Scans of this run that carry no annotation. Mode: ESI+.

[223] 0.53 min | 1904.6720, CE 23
# MID (5-20%)
219.3638 / 233.7206 / 287.5743 / 287.8848 / 340.4488 / 524.1332 / 552.2142 / 578.0662 / 628.7996 / 705.4468 / 1343.7162
# HIGH (20-50%)
891.7917
# TOP (50-100%)
202.0777 / 228.9679

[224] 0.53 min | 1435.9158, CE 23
# MID (5-20%)
205.7963 / 250.1519 / 265.2619 / 282.2190 / 318.9605 / 469.8521 / 479.5143 / 520.8323
# HIGH (20-50%)
228.9656 / 531.8990 / 816.6973
# TOP (50-100%)
202.0775

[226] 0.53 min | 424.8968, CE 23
# MID (5-20%)
52.9569 / 108.1054 / 137.0820 / 342.2861 / 352.1269 / 374.1640 / 406.9319
# TOP (50-100%)
202.0782

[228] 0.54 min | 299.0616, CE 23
# TOP (50-100%)
117.9459 / 228.7642 / 261.2342

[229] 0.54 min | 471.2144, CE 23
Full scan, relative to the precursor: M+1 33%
# MID (5-20%)
66.0378 / 85.0631 / 108.8497 / 459.2786
# TOP (50-100%)
471.2133

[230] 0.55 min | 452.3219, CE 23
# HIGH (20-50%)
52.4194 / 59.2536 / 68.6352 / 73.6221 / 80.0813 / 87.6139 / 133.8134 / 134.6237 / 241.4183 / 249.6779
# TOP (50-100%)
91.1526 / 132.7291 / 228.9648 / 285.4337

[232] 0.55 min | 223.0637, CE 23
# MID (5-20%)
126.9667
# TOP (50-100%)
223.0633

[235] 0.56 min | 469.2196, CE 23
# HIGH (20-50%)
95.8542 / 138.0692 / 369.0879
# TOP (50-100%)
469.2203

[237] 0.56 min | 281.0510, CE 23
# TOP (50-100%)
65.0261 / 88.9782 / 111.1475 / 156.1019 / 161.9369 / 281.0512

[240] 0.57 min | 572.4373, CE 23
# TOP (50-100%)
61.9262 / 62.9156 / 74.9774 / 76.9077 / 87.1183 / 103.0568 / 129.9090 / 164.0738 / 228.9617 / 296.8750 / 463.1877 / 543.7477

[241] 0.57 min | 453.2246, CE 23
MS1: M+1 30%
# MID (5-20%)
80.8826 / 86.1009 / 92.9372
# HIGH (20-50%)
73.0343 / 285.2962 / 369.6892 / 377.3521
# TOP (50-100%)
228.9664 / 453.2240

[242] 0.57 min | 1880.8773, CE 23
# MID (5-20%)
160.5367 / 320.8289
# HIGH (20-50%)
500.9267 / 706.5662 / 1712.2944
# TOP (50-100%)
228.9658

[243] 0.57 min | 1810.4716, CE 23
# TOP (50-100%)
198.0947 / 228.9653 / 333.7901 / 432.0540 / 1204.8414 / 1299.4885

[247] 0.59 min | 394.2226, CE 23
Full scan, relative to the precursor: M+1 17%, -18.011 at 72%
# TOP (50-100%)
96.9716 / 202.1671 / 216.0625 / 289.8734

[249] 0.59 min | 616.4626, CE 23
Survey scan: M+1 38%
# TOP (50-100%)
88.9782 / 98.0582 / 119.0480 / 163.1201 / 186.0070 / 207.1646 / 220.0268 / 228.9640 / 241.7672 / 287.8784 / 611.6266

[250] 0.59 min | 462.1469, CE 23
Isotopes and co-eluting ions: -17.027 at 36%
# TOP (50-100%)
51.0079 / 64.9223 / 105.0353 / 206.0826 / 258.7274 / 264.7764 / 448.5192 / 460.2087

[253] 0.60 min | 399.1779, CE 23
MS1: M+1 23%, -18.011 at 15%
# LOW (0-5%)
63.0027 / 67.8979 / 102.8716 / 106.8799 / 118.1555 / 123.1530 / 265.7389 / 352.2981 / 359.2843
# TOP (50-100%)
399.1775

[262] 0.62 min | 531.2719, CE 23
# MID (5-20%)
99.8615 / 370.0291 / 385.9984
# HIGH (20-50%)
202.0894
# TOP (50-100%)
531.2706

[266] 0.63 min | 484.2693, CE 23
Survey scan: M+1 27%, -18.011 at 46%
# HIGH (20-50%)
53.0699 / 89.9757 / 377.0643 / 409.4533
# TOP (50-100%)
484.2745

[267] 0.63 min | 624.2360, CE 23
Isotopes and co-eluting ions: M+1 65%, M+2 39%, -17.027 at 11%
# TOP (50-100%)
80.0556 / 91.0741 / 152.8866 / 202.0894 / 218.7852

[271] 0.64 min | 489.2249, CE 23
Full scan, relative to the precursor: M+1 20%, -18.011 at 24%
# LOW (0-5%)
164.0140 / 477.2468
# MID (5-20%)
134.0390 / 228.9643 / 244.9777
# TOP (50-100%)
489.2246

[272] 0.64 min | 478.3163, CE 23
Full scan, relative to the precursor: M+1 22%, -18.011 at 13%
# TOP (50-100%)
51.6228 / 68.8184 / 84.7316 / 88.9783 / 92.7052 / 163.4606 / 234.5468 / 350.4868 / 381.8799

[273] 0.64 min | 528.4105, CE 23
# TOP (50-100%)
88.9782 / 202.0894 / 228.9657 / 265.3196 / 352.8783 / 400.1765 / 415.7387

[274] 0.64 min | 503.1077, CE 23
# HIGH (20-50%)
62.0333 / 67.0703 / 67.0839 / 143.0760 / 206.1761 / 221.0844 / 373.3122
# TOP (50-100%)
281.0517 / 299.0620 / 415.0369

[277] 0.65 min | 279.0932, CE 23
# LOW (0-5%)
50.9181 / 104.8560 / 186.1371 / 239.2889
# MID (5-20%)
146.0975
# TOP (50-100%)
279.0934

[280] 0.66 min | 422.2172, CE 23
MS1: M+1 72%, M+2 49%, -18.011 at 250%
# TOP (50-100%)
100.9333 / 226.1452 / 277.2643 / 295.9579 / 347.3295

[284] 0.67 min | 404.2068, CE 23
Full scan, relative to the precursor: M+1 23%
# TOP (50-100%)
51.0442 / 58.0016 / 70.8916 / 88.9781 / 174.0345

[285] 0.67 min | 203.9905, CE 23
# MID (5-20%)
163.0065 / 177.8114 / 180.0887
# TOP (50-100%)
203.9906

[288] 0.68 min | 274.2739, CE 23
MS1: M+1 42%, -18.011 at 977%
# LOW (0-5%)
109.9001 / 249.0508
# MID (5-20%)
216.0650
# TOP (50-100%)
274.2740

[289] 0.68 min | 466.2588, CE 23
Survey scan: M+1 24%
# HIGH (20-50%)
111.8918 / 115.0408 / 248.7746 / 333.4108 / 428.2313
# TOP (50-100%)
202.0896 / 262.8347

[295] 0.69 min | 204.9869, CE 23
# MID (5-20%)
88.9783
# TOP (50-100%)
204.9868

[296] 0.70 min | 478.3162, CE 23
# TOP (50-100%)
228.9671 / 250.7155 / 271.9219 / 275.3416 / 373.0919 / 466.4825 / 468.1462

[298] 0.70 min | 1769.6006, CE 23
# TOP (50-100%)
231.7093 / 377.6855 / 620.9113 / 699.1678 / 699.4946 / 1094.4105

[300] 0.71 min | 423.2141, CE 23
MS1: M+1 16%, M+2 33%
# MID (5-20%)
62.0554 / 65.9749 / 121.1180 / 176.9461 / 202.0895 / 206.2603 / 389.3315
# TOP (50-100%)
423.2139

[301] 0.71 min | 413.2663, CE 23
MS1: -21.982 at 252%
# MID (5-20%)
317.0032 / 390.0176
# HIGH (20-50%)
202.0895 / 228.9575 / 228.9723
# TOP (50-100%)
413.2659

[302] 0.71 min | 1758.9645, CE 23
# TOP (50-100%)
154.4099 / 157.9250 / 166.1776 / 202.0895 / 511.0119 / 542.0800 / 1176.9956

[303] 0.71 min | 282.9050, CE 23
# HIGH (20-50%)
89.0217 / 158.0875 / 176.9522 / 243.7609
# TOP (50-100%)
202.0895 / 228.9585 / 228.9731

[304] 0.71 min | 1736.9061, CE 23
# HIGH (20-50%)
265.2422 / 330.8304 / 428.6673 / 643.7990
# TOP (50-100%)
202.0895 / 614.4538 / 1474.8821 / 1600.0112

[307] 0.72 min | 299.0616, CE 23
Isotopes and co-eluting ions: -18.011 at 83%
# TOP (50-100%)
125.0753 / 218.8883 / 225.1275 / 228.9639

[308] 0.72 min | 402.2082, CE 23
# HIGH (20-50%)
64.9087 / 139.9287 / 228.9762 / 299.8139 / 330.7401
# TOP (50-100%)
228.9609

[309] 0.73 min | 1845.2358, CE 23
# HIGH (20-50%)
332.8041 / 369.4037 / 517.3709 / 522.5400 / 722.6312 / 876.1341 / 883.2477
# TOP (50-100%)
228.9712

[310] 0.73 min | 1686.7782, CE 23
# HIGH (20-50%)
191.9480 / 234.4603 / 262.0417 / 272.3466
# TOP (50-100%)
202.0894 / 251.4503 / 264.9369 / 821.1250 / 835.6547 / 868.8911

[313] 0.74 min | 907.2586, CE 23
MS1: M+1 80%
# TOP (50-100%)
183.8722 / 202.0892 / 233.9675 / 314.9148 / 356.0728 / 370.1512 / 429.0882 / 430.0905 / 640.2424

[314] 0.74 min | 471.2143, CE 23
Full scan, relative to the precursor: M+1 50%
# MID (5-20%)
208.8647 / 380.7750 / 394.8629 / 468.9745
# TOP (50-100%)
471.2140

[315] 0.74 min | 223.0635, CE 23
# HIGH (20-50%)
84.9640 / 200.1973
# TOP (50-100%)
223.0641

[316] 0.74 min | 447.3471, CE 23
# TOP (50-100%)
55.9381 / 64.9784 / 68.9182 / 150.8333 / 176.1172 / 289.0005 / 383.0692 / 429.1472

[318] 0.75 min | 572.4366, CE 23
# TOP (50-100%)
208.9354 / 228.9651 / 246.0118 / 350.6787

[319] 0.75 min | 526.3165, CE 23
# HIGH (20-50%)
118.9466
# TOP (50-100%)
88.9783 / 202.0895 / 405.8003

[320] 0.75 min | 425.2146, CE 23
# MID (5-20%)
60.9273 / 62.9091 / 74.0488 / 125.0830 / 210.0860 / 258.3206 / 271.8934 / 362.9627 / 414.6502
# HIGH (20-50%)
228.9699
# TOP (50-100%)
425.2155

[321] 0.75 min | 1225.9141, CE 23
# HIGH (20-50%)
161.2068 / 198.1282 / 203.1112 / 237.0161 / 274.0357 / 287.7191 / 505.6911 / 539.3062 / 574.0964 / 910.2165
# TOP (50-100%)
228.9633

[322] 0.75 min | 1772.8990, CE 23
# MID (5-20%)
175.0735 / 188.7608 / 264.7700 / 341.5416 / 464.2535 / 557.1214 / 624.3083 / 698.8347
# HIGH (20-50%)
956.1293 / 1466.1099 / 1574.3523
# TOP (50-100%)
202.0778

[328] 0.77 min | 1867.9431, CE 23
# MID (5-20%)
178.4468 / 343.9292
# HIGH (20-50%)
195.5486 / 218.0341 / 619.3016 / 675.1875 / 802.2804 / 851.7755 / 970.2514 / 970.5228 / 998.0955 / 1244.2222 / 1386.8883
# TOP (50-100%)
202.0779

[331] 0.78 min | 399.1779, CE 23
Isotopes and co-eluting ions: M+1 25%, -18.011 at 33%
# LOW (0-5%)
53.0120 / 79.8808 / 88.9783 / 148.9174 / 219.0635 / 224.1990 / 295.8571
# MID (5-20%)
202.0777
# TOP (50-100%)
399.1779

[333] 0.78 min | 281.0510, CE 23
# MID (5-20%)
100.8495
# HIGH (20-50%)
51.0100
# TOP (50-100%)
202.0779 / 281.0515

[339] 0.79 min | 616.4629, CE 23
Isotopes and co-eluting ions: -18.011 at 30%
# MID (5-20%)
289.0397 / 316.7455 / 330.2206 / 482.7342
# HIGH (20-50%)
203.0818 / 312.0755 / 369.3572
# TOP (50-100%)
202.0781

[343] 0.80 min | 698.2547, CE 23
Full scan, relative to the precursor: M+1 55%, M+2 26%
# HIGH (20-50%)
85.8972
# TOP (50-100%)
80.9480 / 228.9670 / 239.0948 / 256.1426 / 295.1035

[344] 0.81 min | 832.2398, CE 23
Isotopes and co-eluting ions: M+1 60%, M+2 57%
# MID (5-20%)
149.0453 / 202.0895 / 221.0845 / 228.9699 / 281.0508 / 359.0307 / 429.0885 / 550.7423 / 580.1149 / 642.3044 / 658.4617
# HIGH (20-50%)
239.0954 / 299.0622
# TOP (50-100%)
355.0697

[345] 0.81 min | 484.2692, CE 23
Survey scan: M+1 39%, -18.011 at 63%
# HIGH (20-50%)
69.0831 / 82.9494 / 228.9725
# TOP (50-100%)
484.2754

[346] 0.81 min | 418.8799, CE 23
# TOP (50-100%)
90.0459 / 94.0762 / 103.1336 / 173.1533 / 215.0269 / 345.0820 / 376.1815 / 380.3486

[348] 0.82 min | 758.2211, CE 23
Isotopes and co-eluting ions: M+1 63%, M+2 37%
# MID (5-20%)
149.0454 / 167.0556 / 202.0896 / 221.0847 / 225.0432 / 239.0955 / 341.0182
# HIGH (20-50%)
281.0505 / 355.0695 / 359.0287 / 503.1060
# TOP (50-100%)
299.0614 / 415.0370 / 429.0887

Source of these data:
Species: Homo sapiens
Instrument: Thermo Orbitrap Exploris 240
Preparation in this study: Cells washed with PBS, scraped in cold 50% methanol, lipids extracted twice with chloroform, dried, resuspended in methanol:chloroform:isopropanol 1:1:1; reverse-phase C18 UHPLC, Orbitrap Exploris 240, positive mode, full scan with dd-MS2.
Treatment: HCMV infection (TB40/E-GFP)
Material: cultured fibroblast cells
Time: 72 hours post infection
Strain: HFF-hTERT fibroblasts
Title: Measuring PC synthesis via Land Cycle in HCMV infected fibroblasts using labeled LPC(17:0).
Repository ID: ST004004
